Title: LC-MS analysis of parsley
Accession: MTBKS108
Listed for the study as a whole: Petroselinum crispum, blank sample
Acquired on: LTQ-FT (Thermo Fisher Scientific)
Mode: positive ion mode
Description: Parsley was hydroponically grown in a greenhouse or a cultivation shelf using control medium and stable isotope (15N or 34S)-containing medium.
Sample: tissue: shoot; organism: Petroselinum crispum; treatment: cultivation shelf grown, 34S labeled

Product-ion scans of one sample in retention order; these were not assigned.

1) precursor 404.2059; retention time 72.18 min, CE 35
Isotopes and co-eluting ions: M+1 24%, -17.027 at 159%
peak_mz: [376.3138,387.2633]
rel_int: [21,999]

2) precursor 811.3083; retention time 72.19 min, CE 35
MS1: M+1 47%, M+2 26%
peak_mz: [425.3100,583.4243,667.0425,676.1763,679.7285,751.3962,761.5338,768.6367,784.2701,787.6885,792.4886,793.6921,795.0109,796.9984]
rel_int: [327,423,326,404,673,334,340,556,345,320,999,619,670,314]

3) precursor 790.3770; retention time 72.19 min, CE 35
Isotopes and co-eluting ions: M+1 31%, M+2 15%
peak_mz: [440.2094,450.5212,507.3752,537.2636,569.0676,604.7588,648.7668,658.1411,659.6589,733.7476,748.9947,754.1389,771.6614,772.5584]
rel_int: [348,256,413,350,234,320,598,267,352,359,229,273,840,999]

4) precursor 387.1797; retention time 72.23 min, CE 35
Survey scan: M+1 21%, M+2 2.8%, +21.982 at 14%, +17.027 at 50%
peak_mz: [118.9945,127.0075,137.1234,145.0362,201.0629,203.1238,223.2029,233.0896,245.0775,262.9944,265.1140,281.1056,368.4266,369.2680]
rel_int: [357,402,97,166,665,53,73,246,123,682,462,999,38,177]

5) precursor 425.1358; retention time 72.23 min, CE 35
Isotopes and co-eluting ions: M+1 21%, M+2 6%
peak_mz: [133.1059,250.2060,252.1190,305.3556,317.2583,351.0926,364.0578,365.3022,379.4109,395.8575,406.0805,407.2348,410.1367,416.1139]
rel_int: [286,317,967,383,521,274,195,430,308,249,689,999,235,361]

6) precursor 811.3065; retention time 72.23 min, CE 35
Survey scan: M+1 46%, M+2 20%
peak_mz: [423.0819,425.1260,536.9720,538.1175,575.3176,647.3739,706.6390,731.6408,751.6567,779.3837,782.5023,783.3444,792.2850,793.3339]
rel_int: [184,263,138,173,140,145,197,371,133,413,164,156,721,999]

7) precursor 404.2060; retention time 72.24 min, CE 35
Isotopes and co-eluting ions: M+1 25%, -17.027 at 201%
peak_mz: [369.1034,387.0577]
rel_int: [22,999]

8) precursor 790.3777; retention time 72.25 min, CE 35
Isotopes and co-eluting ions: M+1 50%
peak_mz: [377.8146,389.3270,425.4373,437.5330,523.4991,627.6401,648.0971,648.7691,656.0295,670.5704,729.4072,771.2742,772.5584,773.2371]
rel_int: [163,171,163,229,203,375,152,288,222,167,415,388,999,189]

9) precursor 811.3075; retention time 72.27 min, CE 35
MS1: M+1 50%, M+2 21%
peak_mz: [425.1312,525.6201,547.4493,552.3311,553.4939,559.4317,595.8073,636.7357,670.8356,706.5002,743.4537,744.4849,761.4787,793.4746]
rel_int: [284,363,349,312,434,475,435,542,305,367,793,942,465,999]

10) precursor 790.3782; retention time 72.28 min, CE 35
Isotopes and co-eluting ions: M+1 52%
peak_mz: [442.4042,603.6901,628.1780,628.9413,648.3829,670.5709,681.7593,703.6117,736.2674,744.2840,747.2177,757.3099,758.2498,772.3510]
rel_int: [191,391,333,576,376,352,305,247,248,197,314,554,243,999]

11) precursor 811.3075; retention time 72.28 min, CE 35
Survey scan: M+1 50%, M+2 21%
peak_mz: [567.8145,686.5552,705.6677,715.7709,736.5277,751.5885,763.3521,765.8228,766.5286,768.4524,773.9967,793.5759,794.6727,795.4510]
rel_int: [195,165,187,167,190,121,178,211,157,143,144,999,262,164]

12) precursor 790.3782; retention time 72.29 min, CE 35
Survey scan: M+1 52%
peak_mz: [496.4642,588.4958,657.3611,664.4022,693.7214,710.6707,718.6931,729.5733,733.2131,740.9146,759.3568,773.0264,773.7371,782.0706]
rel_int: [177,177,489,278,647,168,306,202,185,238,379,999,327,360]

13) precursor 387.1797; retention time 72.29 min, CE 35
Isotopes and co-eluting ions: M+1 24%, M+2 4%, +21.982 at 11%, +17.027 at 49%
peak_mz: [119.0047,120.0142,126.9451,201.0933,202.0499,233.1101,246.1100,263.0109,264.1456,265.1863,281.0918,282.1387,328.0967,370.2744]
rel_int: [513,339,599,373,465,349,213,599,558,255,999,808,255,231]

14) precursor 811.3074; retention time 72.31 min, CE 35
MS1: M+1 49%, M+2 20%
peak_mz: [479.3157,554.2513,637.3150,640.5663,647.7866,731.7975,742.3052,748.4279,768.1251,776.3850,780.6572,781.6491,787.0168,793.3165]
rel_int: [243,350,275,298,732,225,216,343,573,272,383,222,274,999]

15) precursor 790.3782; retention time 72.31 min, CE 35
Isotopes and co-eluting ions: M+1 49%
peak_mz: [296.7247,535.1344,598.5771,626.8149,639.3250,641.2099,647.8539,691.5756,755.6007,759.1964,760.8754,773.4846,774.9578,784.2233]
rel_int: [256,378,424,222,718,302,374,449,414,999,398,979,252,282]

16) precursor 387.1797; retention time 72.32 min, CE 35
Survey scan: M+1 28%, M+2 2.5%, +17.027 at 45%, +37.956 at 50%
peak_mz: [119.0414,120.0744,127.0351,145.0591,200.9783,202.0212,246.1132,263.0044,264.0657,265.2346,266.1432,281.1449,282.1700,370.2445]
rel_int: [267,185,487,147,217,610,195,286,555,221,335,531,999,196]

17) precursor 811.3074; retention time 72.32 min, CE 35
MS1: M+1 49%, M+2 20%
peak_mz: [270.9113,409.2083,441.1249,499.7460,514.4872,588.6959,659.4102,693.3538,763.5191,767.1972,783.0703,794.6354,795.4476,800.8361]
rel_int: [241,919,282,279,237,276,253,471,347,999,232,639,335,695]

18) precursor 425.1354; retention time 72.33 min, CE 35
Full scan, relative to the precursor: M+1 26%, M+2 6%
peak_mz: [215.1656,281.2860,295.0653,313.3242,323.3319,337.3804,365.3347,366.1688,368.2562,375.1758,380.8419,407.4001,408.3568,416.2139]
rel_int: [256,256,565,310,264,251,465,329,276,500,343,999,627,555]

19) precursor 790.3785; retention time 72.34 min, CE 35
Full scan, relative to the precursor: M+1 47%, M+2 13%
peak_mz: [270.9764,289.1034,565.4031,629.6087,639.6478,649.4986,657.4472,695.3516,724.5490,733.9053,757.3927,759.2961,771.5375,773.2926]
rel_int: [459,726,374,621,396,618,413,366,707,317,814,999,320,516]

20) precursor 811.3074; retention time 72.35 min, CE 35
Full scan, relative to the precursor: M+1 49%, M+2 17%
peak_mz: [361.4404,425.3768,426.4150,558.8436,563.5303,574.4343,650.4182,655.6469,768.6132,771.1137,779.4908,793.4258,794.3431,798.7321]
rel_int: [457,594,607,500,558,566,500,798,540,999,467,706,680,546]

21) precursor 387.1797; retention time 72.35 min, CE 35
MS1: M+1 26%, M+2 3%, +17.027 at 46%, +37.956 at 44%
peak_mz: [118.9831,127.0311,137.0411,201.0868,202.1243,233.0276,233.9952,245.1188,246.0681,262.9638,264.1274,266.0615,281.1010,282.1122]
rel_int: [568,661,160,319,560,207,281,172,251,564,546,373,440,999]

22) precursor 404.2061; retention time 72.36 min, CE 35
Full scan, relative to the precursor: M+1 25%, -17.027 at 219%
peak_mz: [282.2739,287.2126,360.3786,373.1629,377.3009,387.2005,388.1129]
rel_int: [24,22,22,266,21,532,999]

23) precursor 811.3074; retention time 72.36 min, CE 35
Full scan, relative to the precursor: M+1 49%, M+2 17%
peak_mz: [321.0091,409.2869,426.7260,433.3266,441.1566,507.3734,583.7992,679.6457,683.1926,711.2527,776.2446,781.7288,794.4926,795.2380]
rel_int: [386,411,537,473,999,491,423,384,450,462,521,850,763,521]

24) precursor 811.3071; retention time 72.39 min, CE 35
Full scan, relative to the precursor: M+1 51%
peak_mz: [377.2685,433.2582,434.9957,441.2254,503.2021,575.6083,664.6349,675.0643,726.9733,732.2752,767.1540,768.5416,794.4663,795.4985]
rel_int: [693,419,483,864,345,564,382,425,573,555,490,360,639,999]

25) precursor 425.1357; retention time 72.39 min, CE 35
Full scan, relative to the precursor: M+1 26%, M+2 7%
peak_mz: [243.1424,285.2382,304.2167,305.0652,322.2648,336.0490,366.1944,367.4546,387.3191,407.2975,408.3676,413.0344,417.1056,418.1797]
rel_int: [244,370,150,142,135,150,649,237,142,999,823,164,576,535]

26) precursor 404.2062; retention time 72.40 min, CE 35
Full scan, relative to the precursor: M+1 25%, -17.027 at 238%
peak_mz: [155.0131,267.0736,287.1519,296.7118,341.2760,364.3141,373.1325,387.2565,388.2238]
rel_int: [21,21,55,27,40,24,284,835,999]

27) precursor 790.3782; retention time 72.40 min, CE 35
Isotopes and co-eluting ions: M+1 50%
peak_mz: [289.2872,540.4691,549.5287,550.2432,598.4009,610.5304,619.6011,625.9218,629.8106,639.2851,640.2712,658.4319,774.0876,776.2293]
rel_int: [405,424,271,442,547,422,257,256,279,793,405,339,999,334]

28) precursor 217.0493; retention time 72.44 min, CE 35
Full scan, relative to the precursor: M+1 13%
peak_mz: [173.0715,189.0380,201.9839,203.0303]
rel_int: [130,46,999,23]

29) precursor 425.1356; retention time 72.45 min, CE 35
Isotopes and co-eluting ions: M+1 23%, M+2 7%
peak_mz: [177.8262,263.1831,268.2251,326.1404,330.2897,354.3326,378.9708,382.0908,384.6568,393.3727,407.2936,407.9820,416.4576,417.4578]
rel_int: [150,501,277,195,256,314,148,149,209,159,999,477,440,239]

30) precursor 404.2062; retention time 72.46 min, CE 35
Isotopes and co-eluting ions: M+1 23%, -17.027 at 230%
peak_mz: [147.9049,287.2133,341.0286,344.8460,360.4277,373.1214,387.2472,388.1237,390.2025,395.8262]
rel_int: [43,46,32,27,31,131,803,999,21,25]

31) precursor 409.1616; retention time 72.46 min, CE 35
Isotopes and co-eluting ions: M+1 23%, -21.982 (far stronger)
peak_mz: [237.0189,247.2390,289.0726,290.2354,296.1807,348.1243,349.3498,351.4139,364.4390,372.3785,373.3109,379.2905,390.4750,391.3816]
rel_int: [57,42,999,43,71,201,94,65,51,55,37,148,383,322]

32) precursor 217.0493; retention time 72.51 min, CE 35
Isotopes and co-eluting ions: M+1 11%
peak_mz: [173.1006,189.0620,202.0352]
rel_int: [107,50,999]

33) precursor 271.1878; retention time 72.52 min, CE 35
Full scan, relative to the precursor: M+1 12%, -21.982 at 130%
peak_mz: [118.9321,153.0339,160.9688,163.1515,197.0935,203.0379,211.0994,224.9360,226.1398,227.0387,229.1305,242.9281,250.9210,253.1954]
rel_int: [123,989,109,93,108,169,142,151,106,113,383,120,124,999]

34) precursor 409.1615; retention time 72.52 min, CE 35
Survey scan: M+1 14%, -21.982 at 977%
peak_mz: [159.1580,289.2175,290.2327,296.1064,300.7078,337.1914,339.7458,348.3120,349.2967,364.2781,379.2112,381.2792,390.4539,391.3977]
rel_int: [49,999,55,117,59,63,78,102,82,66,107,48,750,591]

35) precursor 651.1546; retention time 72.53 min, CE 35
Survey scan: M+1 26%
peak_mz: [271.1321,433.0806,475.2145,519.1178,565.1431,632.6375]
rel_int: [999,41,29,663,61,32]

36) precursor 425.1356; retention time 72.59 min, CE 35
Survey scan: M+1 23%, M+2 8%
peak_mz: [259.2651,263.2130,277.0082,293.7979,335.0946,337.1501,347.2598,364.2216,396.0971,397.4500,406.7071,407.4601,408.2116,415.9419]
rel_int: [270,334,261,444,248,253,295,313,380,236,999,897,279,581]

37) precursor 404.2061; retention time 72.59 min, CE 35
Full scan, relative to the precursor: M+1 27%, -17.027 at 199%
peak_mz: [369.3127,387.0624]
rel_int: [22,999]

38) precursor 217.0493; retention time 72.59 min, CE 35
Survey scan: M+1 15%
peak_mz: [172.9590,189.0905,201.9807]
rel_int: [118,37,999]

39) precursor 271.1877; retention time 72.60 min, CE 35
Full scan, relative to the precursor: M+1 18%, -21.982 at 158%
peak_mz: [121.1171,153.0842,153.8793,170.9226,187.0107,201.1360,203.0694,211.0608,215.1151,225.1488,229.1320,230.0349,243.1351,253.1880]
rel_int: [185,904,159,131,165,136,246,257,118,424,999,196,284,589]

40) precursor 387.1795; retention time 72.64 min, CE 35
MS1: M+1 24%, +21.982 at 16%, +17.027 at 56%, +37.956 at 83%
peak_mz: [118.9752,126.9437,137.0225,144.9362,203.1401,233.0487,245.1264,263.1185,265.1052,281.1013,296.3140,306.2314,326.8381,369.2724]
rel_int: [328,378,100,122,65,193,168,605,358,999,346,134,59,228]

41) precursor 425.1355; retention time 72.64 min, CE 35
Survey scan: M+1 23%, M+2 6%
peak_mz: [130.0922,217.1329,253.1689,263.1363,306.0754,309.0025,321.1838,362.3257,364.3431,365.1855,368.2200,378.1208,406.3709,407.3118]
rel_int: [115,131,112,234,125,163,191,115,353,207,110,129,849,999]

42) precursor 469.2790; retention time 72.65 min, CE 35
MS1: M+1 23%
peak_mz: [173.1063,215.1415,225.1822,233.2151,239.2192,275.2213,305.2739,307.3168,323.2453,341.2423,359.2265,415.2719,433.3667,451.2807]
rel_int: [86,284,78,149,75,81,90,999,129,136,75,316,242,383]

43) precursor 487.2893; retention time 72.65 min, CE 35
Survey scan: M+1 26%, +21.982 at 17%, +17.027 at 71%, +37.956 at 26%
peak_mz: [295.3613,325.2770,327.0973,375.3261,391.3141,427.1948,431.2263,433.3438,441.1681,445.7152,450.4102,451.3031,468.6505,469.4713]
rel_int: [116,144,92,123,123,91,94,92,999,93,109,146,315,853]

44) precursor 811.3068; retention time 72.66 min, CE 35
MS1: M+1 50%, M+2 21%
peak_mz: [386.0757,425.3431,470.4263,486.8446,532.3716,555.3691,567.9946,577.4278,585.5394,744.6440,745.5829,784.0579,792.4156,793.2537]
rel_int: [150,532,211,323,186,285,285,153,223,171,143,174,999,200]

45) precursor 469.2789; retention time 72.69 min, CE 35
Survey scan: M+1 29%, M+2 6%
peak_mz: [159.1228,171.1443,173.1516,213.1816,215.1807,231.2165,233.1350,305.2794,307.2170,323.1981,341.2291,415.4215,433.4054,451.2831]
rel_int: [93,73,83,95,290,96,148,81,999,112,175,340,264,411]

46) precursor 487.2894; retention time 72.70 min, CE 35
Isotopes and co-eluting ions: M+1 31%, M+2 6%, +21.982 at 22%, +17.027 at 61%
peak_mz: [215.0857,233.2568,325.1728,377.0881,391.2940,395.2771,415.2045,431.1313,433.2838,441.2257,443.3791,451.2688,458.6678,469.3654]
rel_int: [80,74,85,87,160,170,78,55,71,253,50,271,52,999]

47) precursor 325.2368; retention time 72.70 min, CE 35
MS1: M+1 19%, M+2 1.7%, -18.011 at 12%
peak_mz: [120.9799,135.0985,149.1561,159.1258,173.1335,205.2596,215.1579,233.1414,235.2103,251.2262,268.1848,269.2729,289.3054,307.2479]
rel_int: [39,60,40,36,29,60,430,999,34,61,122,109,32,551]

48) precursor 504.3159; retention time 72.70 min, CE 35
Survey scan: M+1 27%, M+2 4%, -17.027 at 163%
peak_mz: [215.2283,233.2202,299.1485,307.3198,325.2128,442.3324,451.1245,463.0984,469.2893,485.4184,486.0409,486.7048,487.4017,495.3539]
rel_int: [36,121,25,106,430,22,29,36,999,44,46,301,33,20]

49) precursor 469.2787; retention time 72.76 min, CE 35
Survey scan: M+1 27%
peak_mz: [159.1180,173.0557,213.2146,215.1985,231.0887,233.1617,275.3204,305.2955,307.1962,323.3108,341.3431,415.3882,433.2893,451.2473]
rel_int: [88,115,103,273,79,139,94,95,999,106,158,307,258,407]

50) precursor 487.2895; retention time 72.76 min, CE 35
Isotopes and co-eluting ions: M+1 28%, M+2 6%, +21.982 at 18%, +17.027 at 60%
peak_mz: [215.0792,233.2635,307.2553,325.1603,377.2125,391.3961,395.4107,413.3442,415.2629,433.3248,441.3656,451.3705,468.4978,469.3432]
rel_int: [37,48,43,168,142,95,196,49,50,122,53,146,63,999]

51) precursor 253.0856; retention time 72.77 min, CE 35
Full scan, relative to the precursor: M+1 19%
peak_mz: [103.0559,128.9922,151.0634,152.0478,167.1755,179.1740,180.1511,197.1710,225.1473,226.1441,235.1114,238.0460]
rel_int: [26,71,999,95,23,25,25,37,47,29,51,153]

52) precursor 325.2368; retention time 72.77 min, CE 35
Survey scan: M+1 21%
peak_mz: [121.0238,135.1058,137.0750,147.1410,149.0873,173.1381,205.1405,215.1931,233.1672,235.2638,251.1622,269.2505,289.3300,307.2701]
rel_int: [23,58,23,25,44,31,57,393,999,35,58,54,31,497]

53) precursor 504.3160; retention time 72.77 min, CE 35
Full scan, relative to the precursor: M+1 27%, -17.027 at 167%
peak_mz: [215.0065,219.0396,221.1694,233.2377,307.1987,325.1558,331.2009,355.2755,450.5493,456.4055,469.3420,476.3100,486.0292,486.8519]
rel_int: [31,23,31,30,59,393,26,48,26,31,999,23,293,385]

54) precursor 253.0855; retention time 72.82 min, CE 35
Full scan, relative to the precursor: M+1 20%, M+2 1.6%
peak_mz: [129.0946,141.1657,150.9763,152.0679,167.1927,168.9646,182.1037,185.1681,225.0761,238.1509,239.2163]
rel_int: [81,23,999,74,47,22,23,21,79,149,27]

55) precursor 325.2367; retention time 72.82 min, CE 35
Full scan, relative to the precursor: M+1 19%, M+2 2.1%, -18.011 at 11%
peak_mz: [120.9813,135.0953,137.0504,147.0893,149.1396,159.0640,205.2258,215.2099,217.1605,233.2122,235.2199,251.2073,269.2153,307.2166]
rel_int: [35,65,25,26,49,28,58,475,23,999,39,61,51,526]

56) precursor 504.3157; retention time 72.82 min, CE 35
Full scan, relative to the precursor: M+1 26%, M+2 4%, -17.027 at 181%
peak_mz: [233.2093,304.3052,307.3163,311.3535,325.2203,335.2744,384.2224,402.4838,467.3791,469.3526,480.9169,485.7234,486.3843,487.0499]
rel_int: [81,20,36,28,343,39,23,21,35,999,33,109,215,102]

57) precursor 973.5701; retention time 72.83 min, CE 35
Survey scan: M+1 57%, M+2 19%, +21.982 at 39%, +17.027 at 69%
peak_mz: [451.3800,487.5299,615.7133,649.5835,810.6168,811.2204,850.0369,857.6481,896.9127,919.7127,936.2161,937.7815,941.7607,955.6876]
rel_int: [596,718,285,340,326,905,559,566,999,236,246,215,448,395]

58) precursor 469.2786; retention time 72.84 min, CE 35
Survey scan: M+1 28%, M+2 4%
peak_mz: [159.1105,173.0974,213.1497,215.1056,233.2518,305.2893,307.1917,308.3475,323.2358,341.3229,359.2438,415.2913,433.3283,451.2972]
rel_int: [110,83,91,303,202,90,999,156,139,127,84,280,222,363]

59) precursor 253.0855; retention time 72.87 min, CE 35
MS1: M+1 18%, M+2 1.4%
peak_mz: [95.0895,107.0388,114.9907,128.1377,129.0309,150.9763,152.0968,169.0899,185.2196,197.1873,224.9956,232.0543,238.1814]
rel_int: [36,37,21,26,206,999,99,37,37,45,103,21,168]

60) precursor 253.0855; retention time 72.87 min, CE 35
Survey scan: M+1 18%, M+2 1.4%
peak_mz: [128.9827,150.9789,152.0383,166.9167,197.1467,225.0476,226.1037,238.0973,239.0429]
rel_int: [117,999,152,36,40,59,54,214,48]

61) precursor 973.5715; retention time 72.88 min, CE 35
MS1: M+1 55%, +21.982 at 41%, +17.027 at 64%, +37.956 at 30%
peak_mz: [396.9183,589.5220,616.0014,644.3788,649.1664,699.6214,763.1626,769.2971,819.7602,829.9069,834.5155,852.6104,926.4564,955.6323]
rel_int: [336,548,266,396,678,366,470,228,218,217,539,999,438,556]

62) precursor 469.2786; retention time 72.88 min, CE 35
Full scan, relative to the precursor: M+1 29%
peak_mz: [159.0725,213.1738,215.1898,233.1496,305.2551,307.2230,308.2280,323.2022,341.2176,415.2788,416.4010,433.3062,451.2741,452.3188]
rel_int: [96,105,304,171,96,999,319,136,128,323,119,190,348,157]

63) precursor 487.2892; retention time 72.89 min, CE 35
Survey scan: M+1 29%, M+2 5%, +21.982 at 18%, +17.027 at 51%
peak_mz: [263.0542,307.0298,326.3588,367.8843,392.4727,395.2278,433.4510,434.4087,441.4602,447.0016,451.4165,452.3303,469.3846,470.3997]
rel_int: [90,153,280,89,136,189,123,88,92,92,153,123,436,999]

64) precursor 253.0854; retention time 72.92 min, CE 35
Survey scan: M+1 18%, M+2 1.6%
peak_mz: [128.9916,130.0178,151.0630,152.0999,179.0940,197.1022,225.1799,238.0830,239.1816]
rel_int: [115,31,999,122,30,61,57,192,49]

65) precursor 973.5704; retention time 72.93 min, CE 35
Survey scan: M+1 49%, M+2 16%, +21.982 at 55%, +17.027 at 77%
peak_mz: [280.1841,456.9824,521.3901,570.9320,723.1785,769.2880,795.1502,811.6486,825.6413,852.6172,915.5939,929.8135,954.0363,955.6814]
rel_int: [562,372,430,399,347,539,999,690,412,781,310,485,510,951]

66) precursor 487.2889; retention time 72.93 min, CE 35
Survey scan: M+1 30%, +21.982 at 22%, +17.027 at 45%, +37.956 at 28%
peak_mz: [324.2576,325.1570,342.2044,380.2420,392.3820,395.4483,396.2741,406.9060,434.4907,452.3513,456.5265,469.4455,470.3405,471.2192]
rel_int: [53,56,67,56,76,80,106,70,113,210,52,340,999,58]

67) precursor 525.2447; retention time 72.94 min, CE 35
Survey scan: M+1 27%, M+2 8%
peak_mz: [274.9412,289.1523,292.7094,293.3305,349.0402,398.1200,398.9174,399.9980,403.0768,409.3791,419.1664,488.3953,506.3025,507.9595]
rel_int: [91,128,44,64,54,217,999,59,29,35,48,29,53,44]

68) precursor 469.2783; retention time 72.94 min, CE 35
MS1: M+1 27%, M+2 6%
peak_mz: [159.0465,213.1878,215.1470,216.1472,233.1632,307.2091,308.2148,341.2377,415.3258,416.3022,433.3577,434.2976,451.3123,452.2867]
rel_int: [98,99,289,102,181,999,373,167,263,137,188,103,337,171]

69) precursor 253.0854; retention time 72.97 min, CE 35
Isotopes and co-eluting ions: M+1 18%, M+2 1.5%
peak_mz: [129.0302,150.9857,151.9791,179.0715,183.1589,197.1516,225.1340,237.1946,238.1251,239.1514,251.1550]
rel_int: [63,999,180,46,32,48,62,32,164,63,44]

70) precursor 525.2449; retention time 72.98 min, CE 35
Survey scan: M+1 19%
peak_mz: [348.9940,398.4809,399.2864,400.1681,407.2657,409.3248,418.8179,507.4534]
rel_int: [30,999,193,27,37,33,25,24]

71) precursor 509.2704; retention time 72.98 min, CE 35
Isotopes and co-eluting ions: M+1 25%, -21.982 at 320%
peak_mz: [185.0539,203.0879,259.1268,266.2271,277.1042,329.3884,337.3865,347.2965,427.6885,447.5391,453.2656,460.1494,463.2842,491.5661]
rel_int: [236,999,917,86,63,88,72,871,138,68,195,132,93,212]

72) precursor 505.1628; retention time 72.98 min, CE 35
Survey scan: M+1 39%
peak_mz: [158.9978,189.2104,253.2534,301.1941,303.1935,325.1462,336.2877,355.2297,358.9473,367.0895,459.2246,469.3524,486.3694,487.2386]
rel_int: [68,69,107,229,62,204,98,74,62,64,138,999,823,586]

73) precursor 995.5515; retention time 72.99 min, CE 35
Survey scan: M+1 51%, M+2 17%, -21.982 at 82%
peak_mz: [296.2308,451.4822,541.1898,563.5938,689.1632,720.6467,741.8096,833.6875,877.3694,880.8658,933.6418,938.7681,959.0059,977.5027]
rel_int: [277,254,372,327,324,259,408,260,442,330,324,391,999,414]

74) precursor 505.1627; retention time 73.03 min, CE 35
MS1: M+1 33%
peak_mz: [184.0981,233.0758,244.2816,253.0348,301.2060,307.1033,325.1924,335.3655,355.2573,358.4108,468.6745,469.3565,486.4012,487.3793]
rel_int: [130,94,82,724,76,153,352,93,111,159,107,919,999,335]

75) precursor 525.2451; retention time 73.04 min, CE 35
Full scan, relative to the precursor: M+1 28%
peak_mz: [398.4828,399.2490,399.8605,407.4309]
rel_int: [999,174,20,24]

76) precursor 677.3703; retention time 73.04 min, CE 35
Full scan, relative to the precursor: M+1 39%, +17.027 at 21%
peak_mz: [407.2900,434.3068,507.0944,514.1086,515.3636,543.4276,544.5535,551.4312,555.6011,557.2056,560.2197,577.8153,658.5250,659.5248]
rel_int: [238,243,227,442,435,867,265,435,465,400,312,355,634,999]

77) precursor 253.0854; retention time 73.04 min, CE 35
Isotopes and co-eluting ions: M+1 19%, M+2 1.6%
peak_mz: [128.8981,130.0308,151.0105,152.0266,153.0970,154.0325,167.9550,169.1096,186.1661,196.0813,198.2190,226.1872,239.1442,240.1565]
rel_int: [221,181,999,980,300,56,75,70,67,60,75,177,457,138]

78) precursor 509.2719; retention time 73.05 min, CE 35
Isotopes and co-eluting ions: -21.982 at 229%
peak_mz: [185.0415,203.0232,244.2634,253.2323,259.1560,273.3411,347.3176,360.2819,401.1042,447.0236,453.3989,473.4624,479.5159,491.5168]
rel_int: [186,824,68,51,560,42,999,44,51,52,89,48,46,253]

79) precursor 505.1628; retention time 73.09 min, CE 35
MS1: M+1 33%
peak_mz: [253.1646,301.2001,389.2057,431.7415,469.3301,470.4576,486.4090,487.3338]
rel_int: [999,40,22,23,102,27,134,135]

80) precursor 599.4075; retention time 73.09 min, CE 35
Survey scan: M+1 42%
peak_mz: [209.2363,221.0601,233.1652,259.1459,281.3155,359.3213,364.2233,391.4136,415.4590,441.4568,489.4496,507.4404,563.4682,581.5540]
rel_int: [42,117,33,30,57,37,35,37,46,67,38,999,56,305]

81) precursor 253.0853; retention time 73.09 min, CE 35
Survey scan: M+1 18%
peak_mz: [128.9581,130.0189,150.9941,152.0060,153.0537,157.0112,168.1315,186.1386,197.9863,199.0571,226.0844,227.1564,239.1860,240.1251]
rel_int: [134,129,999,987,404,38,47,101,143,34,309,72,358,58]

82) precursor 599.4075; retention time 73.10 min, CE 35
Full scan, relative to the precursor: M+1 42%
peak_mz: [209.1436,221.1046,233.1551,281.2368,364.3008,377.2620,391.4096,441.3980,489.4188,507.4496,508.5529,563.4471,581.4861,582.5146]
rel_int: [49,118,47,39,41,74,44,52,44,999,267,87,482,171]

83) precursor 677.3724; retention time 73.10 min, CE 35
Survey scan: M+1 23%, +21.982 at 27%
peak_mz: [396.4595,425.2006,434.5136,465.4415,505.3994,543.3088,550.6711,551.3581,603.5186,631.6054,641.4884,658.4321,659.3093,667.9189]
rel_int: [153,357,158,164,199,343,999,927,205,213,262,356,464,221]

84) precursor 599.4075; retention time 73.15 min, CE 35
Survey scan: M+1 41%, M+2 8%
peak_mz: [221.1946,233.1698,281.2389,364.2903,373.3870,377.3793,391.3038,415.4557,441.3817,489.5511,493.4576,507.3950,563.4277,581.5454]
rel_int: [120,41,50,52,36,35,39,48,82,56,55,999,59,352]

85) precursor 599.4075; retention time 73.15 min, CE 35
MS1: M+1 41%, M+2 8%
peak_mz: [209.2458,221.1245,281.2727,364.3792,377.4021,391.3538,415.3093,441.3875,493.4631,507.4412,508.4850,563.4786,581.4698,582.5792]
rel_int: [53,150,52,55,62,57,55,67,52,999,288,74,384,190]

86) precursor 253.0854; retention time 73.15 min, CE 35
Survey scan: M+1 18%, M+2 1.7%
peak_mz: [129.0682,130.0280,150.9828,152.0091,152.9220,169.0475,170.0278,183.0470,185.9757,198.0851,225.1809,226.1200,239.0682,240.0216]
rel_int: [81,130,786,999,211,30,41,37,29,53,34,151,299,53]

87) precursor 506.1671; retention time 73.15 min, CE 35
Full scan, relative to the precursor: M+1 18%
peak_mz: [253.1747,254.1509,263.2986,277.1778,307.1897,380.4183,398.3381,410.9861,425.1758,461.3092,469.2657,470.3854,487.3316,488.2446]
rel_int: [385,457,999,39,180,137,546,43,113,49,47,61,140,130]

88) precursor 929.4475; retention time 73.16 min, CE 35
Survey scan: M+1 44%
peak_mz: [589.8833,623.1728,664.7894,700.8834,707.6124,753.6225,767.4055,784.7466,799.2101,802.6210,827.3871,867.3762,885.2040,911.3249]
rel_int: [146,146,120,101,121,151,140,100,82,999,91,106,197,181]

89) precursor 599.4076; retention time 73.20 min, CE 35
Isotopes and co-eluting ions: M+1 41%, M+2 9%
peak_mz: [209.1619,221.1497,233.2399,281.1833,299.1667,364.2471,377.3943,391.2234,415.3243,441.4277,489.4584,507.3965,563.4623,581.5309]
rel_int: [49,128,35,60,41,48,42,38,39,58,48,999,67,303]

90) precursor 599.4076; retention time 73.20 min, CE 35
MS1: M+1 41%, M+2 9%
peak_mz: [207.2069,209.1625,221.1266,237.2039,364.1490,377.3220,391.0629,441.3624,493.3879,507.4290,508.4313,563.4941,581.5059,582.6058]
rel_int: [46,58,167,48,49,59,54,74,47,999,287,75,470,176]

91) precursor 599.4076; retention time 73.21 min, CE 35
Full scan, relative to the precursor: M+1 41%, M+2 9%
peak_mz: [203.0477,221.1656,222.0947,378.2905,392.3903,442.3375,494.4438,507.6123,508.4493,509.5395,526.4516,564.4421,582.5430,583.4861]
rel_int: [50,97,88,52,58,56,46,289,999,203,45,106,625,139]
